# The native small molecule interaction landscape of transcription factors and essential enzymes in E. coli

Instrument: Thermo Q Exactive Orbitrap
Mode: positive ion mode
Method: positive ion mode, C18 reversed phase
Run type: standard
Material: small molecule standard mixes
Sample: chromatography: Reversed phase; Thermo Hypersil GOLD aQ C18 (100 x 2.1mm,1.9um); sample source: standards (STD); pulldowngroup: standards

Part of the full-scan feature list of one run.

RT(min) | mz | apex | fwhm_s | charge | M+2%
1.57 | 340.936 | 1.1e5 | 4 | - | -
1.57 | 302.020 | 1.1e5 | 5 | - | -
1.57 | 466.951 | 1.0e5 | 5 | - | -
1.57 | 391.960 | 1.0e5 | 5 | - | -
1.57 | 426.969 | 1.0e5 | 5 | - | -
1.57 | 306.052 | 9.9e4 | 5 | - | -
1.57 | 283.077 | 9.9e4 | 4 | - | -
1.57 | 197.001 | 9.7e4 | 4 | - | -
1.57 | 396.919 | 9.6e4 | 5 | - | -
1.57 | 446.950 | 9.6e4 | 4 | - | -
1.57 | 213.016 | 9.6e4 | 4 | - | -
1.57 | 632.843 | 9.6e4 | 6 | - | -
1.57 | 420.922 | 9.5e4 | 5 | - | -
1.57 | 269.061 | 9.4e4 | 4 | - | -
1.57 | 436.966 | 9.3e4 | 4 | - | -
1.57 | 278.056 | 9.0e4 | 4 | - | -
1.57 | 231.027 | 8.7e4 | 4 | - | -
1.57 | 334.004 | 8.7e4 | 4 | - | -
1.57 | 453.895 | 8.6e4 | 4 | - | -
1.57 | 538.856 | 8.4e4 | 4 | - | -
1.57 | 203.061 | 8.3e4 | 4 | - | -
1.57 | 370.967 | 8.3e4 | 4 | - | -
1.57 | 319.030 | 8.1e4 | 4 | - | -
1.57 | 295.054 | 7.7e4 | 4 | - | -
1.57 | 428.974 | 7.3e4 | 4 | - | -
1.57 | 172.006 | 7.2e4 | 4 | - | -
1.57 | 333.018 | 7.2e4 | 4 | - | -
1.57 | 373.950 | 7.0e4 | 4 | - | -
1.57 | 514.883 | 7.0e4 | 4 | - | -
1.57 | 592.861 | 6.8e4 | 4 | - | -
1.57 | 251.033 | 6.7e4 | 4 | - | -
1.57 | 492.936 | 6.6e4 | 4 | - | -
1.57 | 197.021 | 6.5e4 | 4 | - | -
1.57 | 346.996 | 6.5e4 | 4 | - | -
1.57 | 355.859 | 6.1e4 | 8 | - | -
1.57 | 414.862 | 5.9e4 | 4 | - | -
1.57 | 257.023 | 5.8e4 | 6 | - | -
1.57 | 374.958 | 5.3e4 | 4 | - | -
1.57 | 532.893 | 5.1e4 | 4 | - | -
1.59 | 452.908 | 1.6e5 | 6 | - | -
1.59 | 330.937 | 1.1e5 | 4 | - | -
1.59 | 344.916 | 9.5e4 | 5 | - | -
1.59 | 552.834 | 7.3e4 | 4 | - | -
1.59 | 456.792 | 4.3e4 | 4 | - | -
1.62 | 270.113 | 9.4e4 | 4 | - | -
1.62 | 330.327 | 4.5e4 | 7 | - | -
1.64 | 326.848 | 3.0e4 | 6 | - | -
1.66 | 263.996 | 7.3e4 | 7 | - | -
1.66 | 225.886 | 3.5e4 | 6 | - | -
1.66 | 268.869 | 3.5e4 | 54 | - | -
1.66 | 284.907 | 3.2e4 | 6 | - | -
1.67 | 475.012 | 3.3e5 | 4 | 1 | -
1.67 | 325.087 | 2.4e5 | 4 | - | -
1.67 | 293.121 | 1.8e5 | 4 | - | -
1.67 | 377.009 | 1.0e5 | 4 | - | -
1.67 | 321.027 | 1.0e5 | 4 | - | -
1.67 | 294.994 | 9.7e4 | 4 | - | -
1.67 | 457.001 | 8.8e4 | 5 | - | -
1.67 | 339.037 | 8.1e4 | 4 | - | -
1.67 | 232.990 | 7.7e4 | 4 | - | -
1.67 | 470.991 | 7.0e4 | 4 | - | -
1.69 | 207.045 | 3.5e5 | 6 | - | -
1.69 | 236.878 | 2.8e5 | 152 | - | -
1.69 | 217.000 | 1.9e5 | 6 | - | -
1.69 | 237.006 | 1.9e5 | 7 | - | -
1.69 | 320.959 | 1.5e5 | 6 | - | -
1.69 | 324.980 | 1.3e5 | 5 | - | -
1.69 | 221.060 | 1.2e5 | 6 | - | -
1.69 | 350.947 | 1.1e5 | 6 | - | -
1.69 | 251.004 | 1.0e5 | 6 | - | -
1.69 | 424.905 | 9.1e4 | 6 | - | -
1.69 | 338.996 | 8.2e4 | 6 | - | -
1.69 | 334.936 | 8.1e4 | 6 | - | -
1.69 | 163.055 | 7.9e4 | 7 | - | -
1.69 | 271.043 | 7.6e4 | 5 | - | -
1.69 | 396.934 | 7.4e4 | 6 | - | -
1.69 | 436.856 | 6.1e4 | 6 | - | -
1.69 | 235.998 | 5.2e4 | 4 | - | -
1.71 | 318.920 | 1.8e5 | 7 | - | -
1.71 | 306.970 | 1.6e5 | 6 | - | -
1.71 | 232.004 | 5.8e4 | 5 | - | -
1.71 | 257.027 | 5.3e4 | 4 | - | -
1.71 | 349.939 | 4.7e4 | 5 | - | -
1.73 | 161.039 | 3.1e5 | 7 | - | -
1.73 | 189.034 | 3.1e5 | 8 | - | -
1.73 | 179.050 | 2.3e5 | 7 | - | -
1.73 | 278.975 | 1.4e5 | 7 | - | -
1.73 | 205.016 | 1.3e5 | 12 | - | -
1.73 | 259.027 | 7.9e4 | 4 | - | -
1.73 | 189.005 | 6.7e4 | 7 | - | -
1.73 | 324.925 | 6.7e4 | 5 | - | -
1.73 | 204.008 | 6.5e4 | 10 | - | -
1.73 | 239.017 | 6.1e4 | 5 | - | -
1.73 | 364.908 | 5.1e4 | 4 | - | -
1.73 | 306.907 | 4.1e4 | 37 | - | -
1.73 | 231.032 | 3.9e4 | 14 | - | -
1.73 | 170.994 | 3.8e4 | 4 | - | -
1.74 | 264.959 | 2.4e5 | 6 | - | -
1.74 | 176.985 | 2.3e5 | 83 | - | -
1.74 | 218.978 | 1.8e5 | 4 | - | -
